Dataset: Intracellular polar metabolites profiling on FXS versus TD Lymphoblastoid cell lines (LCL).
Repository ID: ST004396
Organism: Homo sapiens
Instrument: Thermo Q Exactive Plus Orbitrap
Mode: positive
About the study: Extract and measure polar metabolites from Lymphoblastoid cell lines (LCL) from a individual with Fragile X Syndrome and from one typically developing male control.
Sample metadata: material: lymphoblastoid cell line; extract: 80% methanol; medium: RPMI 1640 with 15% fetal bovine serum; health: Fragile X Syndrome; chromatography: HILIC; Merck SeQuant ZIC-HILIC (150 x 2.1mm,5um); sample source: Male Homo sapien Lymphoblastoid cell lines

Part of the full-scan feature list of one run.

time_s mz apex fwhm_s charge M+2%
299 129.102 2.9e5 20 - -
299 290.165 1.0e5 10 - -
299 70.066 9.8e4 10 - -
299 153.139 4.9e4 12 - -
299 139.087 4.7e4 38 - -
299 309.184 4.1e4 7 - -
299 408.368 3.2e4 15 - -
299 155.081 2.9e4 32 - -
299 140.034 2.7e4 17 - -
301 89.073 7.1e4 10 - -
301 139.098 7.0e4 13 - -
301 134.118 4.5e4 26 - -
301 186.944 4.1e4 22 - -
301 235.169 3.6e4 22 - -
301 212.149 3.1e4 19 - -
301 283.175 2.8e4 12 - -
301 121.101 2.7e4 12 - -
302 112.087 2.6e5 127 - -
302 159.028 1.8e5 17 - -
302 217.105 1.3e5 14 - -
302 246.139 1.1e5 13 - -
302 105.104 9.4e4 17 - -
302 182.103 6.7e4 32 - -
302 224.157 5.6e4 7 - -
302 512.415 5.2e4 68 - -
302 167.154 4.7e4 9 - -
302 184.073 4.5e4 12 - -
302 344.227 4.5e4 43 - -
302 233.914 4.2e4 27 - -
302 156.158 4.0e4 32 - -
302 226.122 3.9e4 20 - -
302 368.352 3.6e4 7 - -
302 153.102 3.6e4 16 - -
302 168.946 3.5e4 29 - -
302 166.975 3.4e4 17 - -
302 229.170 3.3e4 25 - -
302 162.091 3.2e4 25 - -
302 277.105 3.2e4 10 - -
302 198.112 3.2e4 26 - -
302 72.045 3.2e4 30 - -
302 195.088 2.8e4 13 - -
302 223.180 2.7e4 17 - -
302 177.106 2.6e4 12 - -
304 104.111 1.7e5 22 - -
304 160.901 5.1e4 23 - -
304 405.199 4.9e4 35 - -
304 185.111 4.6e4 10 - -
304 212.106 4.4e4 9 - -
304 206.067 4.2e4 36 - -
304 206.040 4.0e4 10 - -
304 266.053 3.9e4 12 - -
304 234.918 3.7e4 20 - -
304 254.196 3.3e4 17 - -
304 122.006 3.2e4 30 - -
304 204.051 3.2e4 12 - -
304 78.956 3.0e4 14 - -
304 130.142 2.2e4 16 - -
305 250.080 1.7e5 16 - -
305 147.113 4.8e4 45 - -
305 175.002 4.0e4 17 - -
305 200.092 3.2e4 9 - -
305 461.167 2.7e4 12 - -
307 114.055 1.3e5 26 - -
307 164.037 6.6e4 16 - -
307 235.913 3.9e4 23 - -
307 186.149 3.6e4 64 - -
307 198.149 3.0e4 20 - -
308 178.086 1.5e5 28 - -
308 237.185 5.4e4 16 - -
308 212.033 3.9e4 29 - -
308 161.132 2.9e4 16 - -
308 225.196 2.8e4 22 - -
309 183.080 1.2e5 12 - -
309 203.103 1.2e5 20 - -
309 103.123 5.8e4 13 - -
309 212.084 5.7e4 33 - -
309 146.027 4.9e4 12 - -
309 113.054 4.7e4 13 - -
309 186.076 4.4e4 27 - -
309 424.363 3.7e4 36 - -
311 445.164 1.0e5 38 - -
311 96.081 4.7e4 29 - -
311 200.128 3.2e4 14 - -
311 228.138 3.1e4 9 - -
311 236.164 2.3e4 12 - -
312 117.139 2.4e5 14 - -
312 193.095 3.8e4 16 - -
312 140.071 3.7e4 16 - -
312 334.222 3.5e4 9 - -
312 148.060 3.3e4 9 - -
312 156.077 3.2e4 38 - -
314 228.098 2.5e5 22 - -
314 262.165 1.3e5 22 - -
314 132.097 7.0e4 9 - -
314 228.123 3.7e4 20 - -
314 200.176 3.6e4 7 - -
314 275.103 3.1e4 19 - -
314 600.467 2.6e4 16 - -
315 176.066 8.8e4 10 - -
315 216.058 4.7e4 10 - -
315 137.107 3.4e4 10 - -
315 170.129 3.1e4 16 - -
317 95.061 4.1e5 129 - -
317 144.102 2.4e5 37 - -
317 183.113 6.8e4 19 - -
317 370.233 2.8e4 10 - -
317 584.473 2.8e4 6 - -
318 104.111 1.2e5 36 - -
318 132.097 7.7e4 17 - -
318 186.008 7.3e4 133 - -
318 148.090 4.6e4 25 - -
318 235.090 3.9e4 16 - -
318 236.124 2.9e4 7 - -
320 122.081 6.6e4 124 - -
320 172.169 4.3e4 51 - -
320 188.005 4.0e4 40 - -
320 215.223 2.7e4 17 - -
321 335.106 2.9e5 17 1 -
321 124.087 2.1e5 19 - -
321 284.197 1.7e5 27 - -
321 158.081 1.0e5 19 - -
321 428.275 8.5e4 129 - -
321 132.106 7.3e4 13 - -
321 141.051 5.7e4 65 - -
321 176.092 4.9e4 25 - -
321 192.944 4.4e4 7 - -
321 236.149 3.7e4 42 - -
321 135.117 2.9e4 23 - -
321 105.045 2.9e4 27 - -
322 168.077 1.8e5 16 - -
322 319.054 9.3e4 17 - -
322 148.993 7.0e4 12 - -
322 129.066 5.5e4 20 - -
322 404.032 4.0e4 9 - -
322 212.087 3.8e4 12 - -
324 107.967 1.8e5 13 - -
324 162.149 1.2e5 14 - -
324 96.064 3.1e4 13 - -
324 142.050 2.8e4 17 - -
325 218.139 4.2e5 6 - -
325 220.118 3.9e5 6 - -
325 158.986 3.3e5 6 - -
325 151.144 1.8e5 13 - -
325 269.210 9.3e4 7 - -
325 187.144 6.7e4 4 - -
325 227.139 6.5e4 26 - -
325 174.112 6.1e4 19 - -
325 256.175 5.4e4 20 - -
325 279.232 5.2e4 72 - -
325 209.153 4.4e4 20 - -
325 180.044 4.1e4 23 - -
325 228.196 4.0e4 26 - -
325 230.175 3.8e4 16 - -
325 198.112 3.7e4 20 - -
325 262.111 3.4e4 14 - -
325 231.134 3.3e4 49 - -
325 212.164 3.0e4 7 - -
325 215.139 2.5e4 17 - -
325 217.118 2.5e4 9 - -
327 204.112 1.4e5 10 - -
327 204.137 5.4e4 30 - -
327 103.087 4.8e4 38 - -
327 93.070 4.4e4 53 - -
327 184.133 3.5e4 36 - -
327 206.102 2.7e4 9 - -
327 151.035 2.7e4 13 - -
328 186.087 7.6e4 16 - -
328 258.991 7.0e4 10 - -
328 169.097 3.8e4 22 - -
328 115.095 3.5e4 12 - -
330 269.088 2.6e5 17 - -
330 84.045 2.4e5 30 - -
330 264.155 1.5e5 14 - -
330 184.060 9.9e4 17 - -
330 98.060 4.2e4 45 - -
330 183.160 3.2e4 12 - -
331 190.107 1.8e5 124 - -
331 332.096 1.2e5 14 - -
331 306.227 9.2e4 24 - -
331 145.049 8.7e4 14 - -
331 198.087 8.0e4 16 - -
331 186.112 7.1e4 66 - -
331 202.071 6.9e4 14 - -
331 392.287 3.9e4 24 - -
331 154.097 3.4e4 10 - -
332 85.029 1.6e5 14 - -
332 171.076 1.2e5 19 - -
332 526.431 9.5e4 19 - -
332 86.094 7.7e4 52 - -
332 257.053 7.1e4 13 - -
332 116.144 2.5e4 20 - -
334 307.044 3.2e5 14 - -
334 173.128 2.2e5 13 - -
334 236.073 1.2e5 27 - -
334 303.056 1.1e5 16 - -
334 283.069 6.2e4 9 - -
334 193.143 5.7e4 61 - -
334 277.062 5.6e4 10 - -
334 227.102 5.1e4 23 - -
334 147.055 5.0e4 62 - -
335 261.088 2.4e5 11 - -
335 193.155 2.4e5 11 - -
335 257.074 7.9e4 16 - -
335 191.150 6.4e4 27 - -
335 145.097 5.7e4 51 - -
337 141.066 4.0e5 14 - -
337 223.165 2.6e5 11 - -
337 112.076 8.2e4 136 - -
337 605.093 6.1e4 10 - -
337 170.096 5.9e4 24 - -
337 434.138 5.1e4 13 - -
337 324.140 5.1e4 10 - -
337 405.199 4.4e4 11 - -
338 118.080 4.1e5 13 - -
338 118.101 2.5e5 7 - -
338 118.075 2.5e5 11 - -
338 118.127 1.7e5 10 - -
338 215.040 1.0e5 16 - -
338 118.399 5.7e4 13 - -
338 275.104 4.3e4 19 - -
338 198.149 3.8e4 20 - -
340 235.165 2.4e5 9 - -
340 118.713 8.8e4 10 - -
340 219.170 7.9e4 10 - -
340 143.082 4.6e4 29 - -
340 322.088 4.6e4 19 - -
340 72.045 4.5e4 22 - -
340 148.112 3.5e4 36 - -
341 140.068 3.8e5 13 - -
341 257.147 3.1e5 10 - -
341 325.038 2.2e5 16 - -
341 215.154 2.2e5 9 - -
341 117.465 9.5e4 11 - -
341 134.081 8.9e4 26 - -
341 365.105 7.9e4 29 - -
341 87.094 7.4e4 16 - -
341 228.123 5.7e4 16 - -
341 209.154 5.6e4 38 - -
341 228.196 4.7e4 36 - -
341 73.085 4.3e4 7 - -
341 496.420 3.8e4 37 - -
342 71.074 2.0e5 7 - -
342 385.101 1.0e5 19 - -
342 237.180 8.7e4 14 - -
342 176.139 8.0e4 13 - -
342 118.712 7.8e4 13 - -
342 218.175 7.3e4 25 - -
342 106.065 6.0e4 9 - -
342 224.128 5.9e4 49 - -
342 132.081 5.5e4 51 - -
342 91.030 5.3e4 103 - -
342 313.175 5.0e4 85 - -
342 158.040 4.8e4 20 - -
342 153.139 4.5e4 62 - -
342 176.143 4.4e4 11 - -
342 284.294 3.9e4 41 - -
344 118.078 2.5e5 16 - -
344 138.091 5.2e4 51 - -
344 233.038 4.5e4 21 - -
345 164.092 3.7e5 16 - -
345 155.054 2.4e5 13 - -
345 118.128 1.6e5 14 - -
345 118.046 9.6e4 7 - -
345 102.055 9.5e4 14 - -
345 195.996 7.7e4 20 - -
345 392.148 6.0e4 14 - -
345 201.123 5.8e4 78 - -
345 105.070 2.8e4 12 - -
347 186.149 7.7e4 20 - -
347 242.175 4.0e4 12 - -
347 261.121 3.9e4 14 - -
348 248.149 4.0e5 14 1 -
348 211.069 1.3e5 13 - -
348 129.066 7.7e4 33 - -
348 169.122 5.8e4 121 - -
348 142.159 4.3e4 46 - -
348 112.040 4.1e4 48 - -
348 115.095 4.1e4 9 - -
350 176.038 1.0e5 12 - -
350 234.145 8.2e4 13 - -
350 95.086 4.8e4 114 - -
350 171.138 4.8e4 45 - -
350 161.111 4.5e4 33 - -
350 94.045 4.0e4 22 - -
350 154.086 3.9e4 25 - -
350 158.081 3.7e4 46 - -
350 206.067 3.7e4 48 - -
350 186.160 3.1e4 7 - -
350 254.211 2.8e4 13 - -
351 201.087 1.8e5 14 - -
351 305.136 1.5e5 13 - -
351 172.060 1.5e5 13 - -
351 212.106 6.6e4 29 - -
351 146.060 3.7e4 14 - -
351 153.102 3.6e4 12 - -
351 280.162 2.8e4 20 - -
351 452.394 2.7e4 20 - -
353 186.076 9.0e4 19 - -
353 140.107 3.8e4 45 - -
353 601.334 3.0e4 12 - -
354 270.217 7.3e4 35 - -
354 403.111 6.4e4 12 - -
354 253.180 5.5e4 46 - -
354 190.083 3.2e4 12 - -
354 170.129 3.1e4 22 - -
354 120.064 3.0e4 32 - -
355 157.079 1.5e5 10 - -
355 232.004 4.5e4 13 - -
355 216.158 3.9e4 26 - -
355 273.167 3.9e4 20 - -
355 275.146 3.7e4 13 - -
355 196.097 3.4e4 13 - -
355 110.097 3.3e4 38 - -
355 122.060 3.1e4 10 - -
357 192.024 2.6e5 15 - -
357 148.060 8.4e4 16 - -
357 106.050 6.2e4 19 - -
357 114.055 3.4e4 46 - -
357 207.998 3.3e4 10 - -
357 214.006 3.3e4 7 - -
358 138.055 1.3e5 20 - -
358 138.066 3.7e4 48 - -
358 258.108 3.6e4 12 - -
358 159.100 3.3e4 12 - -
360 178.086 1.7e5 15 - -
360 134.118 1.1e5 33 - -
360 244.079 8.3e4 20 - -
360 266.074 8.0e4 17 - -
360 222.097 4.4e4 41 - -
360 232.017 4.4e4 10 - -
360 232.191 4.0e4 23 - -
360 206.154 4.0e4 38 - -
360 151.087 3.3e4 9 - -
360 119.016 3.3e4 7 - -
360 175.148 3.1e4 36 - -
360 152.082 2.7e4 16 - -
360 365.206 2.4e4 10 - -
361 205.082 1.5e5 13 - -
361 204.087 8.9e4 15 - -
361 125.082 3.8e4 39 - -
361 141.091 3.1e4 10 - -
363 112.051 1.9e5 22 - -
363 244.092 9.0e4 13 - -
363 101.060 3.5e4 31 - -
363 227.064 3.3e4 10 - -
363 132.089 3.0e4 9 - -
364 104.104 1.1e5 23 - -
364 228.098 7.0e4 12 - -
364 274.057 4.0e4 28 - -
364 234.918 3.9e4 38 - -
364 164.143 2.9e4 36 - -
364 175.090 2.5e4 20 - -
366 115.123 2.9e5 59 - -
366 157.061 9.3e4 16 - -
366 120.066 6.0e4 20 - -
366 176.092 4.7e4 39 - -
366 105.045 3.4e4 17 - -
366 279.101 2.9e4 32 - -
366 468.389 2.5e4 13 - -
367 170.118 2.4e5 16 1 -
367 367.143 5.0e4 16 - -
367 212.149 3.5e4 28 - -
367 205.118 2.8e4 13 - -
369 222.116 4.2e5 6 - -
369 345.087 3.3e5 9 - -
369 416.373 2.1e5 6 - -
369 198.017 2.0e5 10 - -
369 149.074 1.6e5 6 - -
369 186.124 1.4e5 97 - -
369 213.160 1.4e5 6 - -
369 185.128 1.3e5 7 - -
369 119.086 1.1e5 53 - -
369 372.319 9.8e4 42 - -
369 233.915 9.2e4 12 - -
369 187.144 8.9e4 10 - -
369 235.913 8.4e4 7 - -
369 146.154 7.3e4 20 - -
369 183.186 6.8e4 9 - -
369 246.243 6.4e4 29 - -
369 297.242 6.2e4 7 - -
369 105.954 6.1e4 38 - -
369 156.158 5.8e4 10 - -
369 436.342 5.7e4 29 - -
369 225.196 5.6e4 26 - -
369 142.123 4.8e4 49 - -
369 125.096 4.7e4 15 - -
369 174.112 4.3e4 48 - -
369 226.122 4.0e4 45 - -
369 300.202 4.0e4 46 - -
369 167.118 3.7e4 38 - -
369 117.066 3.7e4 19 - -
369 242.175 3.5e4 19 - -
369 121.101 3.5e4 9 - -
369 105.070 3.3e4 25 - -
369 344.227 3.2e4 13 - -
369 208.133 3.2e4 31 - -
369 201.160 3.1e4 10 - -
369 183.102 3.0e4 7 - -
369 210.197 2.9e4 28 - -
369 153.091 2.9e4 13 - -
